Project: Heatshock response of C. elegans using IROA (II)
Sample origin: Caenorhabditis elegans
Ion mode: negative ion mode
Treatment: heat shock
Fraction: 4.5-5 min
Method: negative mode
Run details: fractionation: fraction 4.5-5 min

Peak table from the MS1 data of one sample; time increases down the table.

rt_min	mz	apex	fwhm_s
5.74	164.046	2.4e4	13
5.76	122.032	5.8e5	5
5.76	127.049	5.6e5	5
5.76	128.975	3.9e5	32
5.76	145.087	1.9e5	41
5.76	280.966	1.3e5	5
5.76	268.953	3.5e4	50
5.76	208.916	2.4e4	18
5.78	104.954	1.1e5	141
5.78	86.976	3.0e4	83
5.78	77.015	2.8e4	10
5.78	157.871	2.6e4	15
5.80	131.071	3.6e5	14
5.80	182.073	6.8e4	11
5.80	190.050	4.3e4	10
5.80	181.070	4.1e4	22
5.80	305.916	3.8e4	113
5.80	173.044	3.4e4	28
5.80	144.977	2.5e4	26
5.80	199.081	2.3e4	7
5.80	293.175	2.1e4	20
5.82	112.982	1.5e5	39
5.82	174.948	1.4e5	38
5.82	145.050	1.1e5	21
5.82	202.108	5.2e4	7
5.82	110.943	5.2e4	233
5.84	114.990	1.6e5	100
5.84	227.092	7.4e4	6
5.84	100.905	2.9e4	5
5.86	378.917	3.1e5	188
5.86	174.978	7.8e4	12
5.86	226.927	6.4e4	81
5.86	128.044	2.7e4	11
5.86	237.076	2.5e4	29
5.86	192.970	2.4e4	17
5.86	203.845	2.3e4	10
5.86	284.931	2.2e4	15
5.88	174.930	7.1e4	51
5.88	252.902	2.5e4	14
5.88	119.947	2.5e4	13
5.88	508.874	2.4e4	51
5.88	196.962	2.3e4	27
5.90	103.921	7.9e4	135
5.90	229.144	2.4e4	12
5.90	242.955	2.2e4	20
5.90	88.012	2.0e4	36
5.92	422.181	6.2e5	5
5.92	423.184	6.1e5	5
5.92	408.134	5.7e5	5
5.92	421.177	5.0e5	5
5.92	195.063	3.8e5	5
5.92	420.174	2.6e5	5
5.92	179.034	1.7e5	5
5.92	244.947	5.6e4	140
5.92	163.003	2.6e4	24
5.92	190.937	2.5e4	48
5.92	150.954	2.3e4	20
5.94	156.929	7.4e4	210
5.94	135.045	6.0e4	13
5.94	294.952	5.4e4	162
5.94	90.934	4.7e4	255
5.94	141.056	3.7e4	6
5.94	127.003	2.3e4	5
5.94	314.923	2.2e4	12
5.94	160.040	2.1e4	10
5.96	178.948	4.0e5	270
5.96	183.066	2.6e5	5
5.96	192.066	1.4e5	5
5.96	201.096	1.1e5	5
5.96	446.904	8.9e4	180
5.96	200.093	7.7e4	5
5.96	309.170	3.0e4	19
5.98	136.863	3.4e5	193
5.98	224.803	1.3e5	164
5.98	91.012	6.1e4	12
5.98	138.860	5.9e4	213
5.98	100.905	3.1e4	11
5.98	196.894	2.0e4	8
6.00	112.972	1.1e5	27
6.00	146.923	4.1e4	121
6.00	153.030	4.0e4	17
6.02	113.003	1.9e5	18
6.02	141.092	1.5e5	5
6.02	162.982	2.6e4	33
6.04	185.081	4.9e5	5
6.04	265.997	4.2e5	5
6.04	273.021	3.4e5	5
6.04	228.041	2.2e5	5
6.04	209.044	2.0e5	4
6.04	272.015	1.8e5	5
6.04	98.907	1.6e5	6
6.04	242.988	1.3e5	4
6.04	83.036	1.2e5	52
6.04	234.817	8.1e4	7
6.04	182.896	6.6e4	104
6.04	420.905	6.4e4	219
6.04	100.961	6.4e4	7
6.04	146.901	6.0e4	7
6.04	146.879	5.0e4	7
6.04	253.068	4.6e4	5
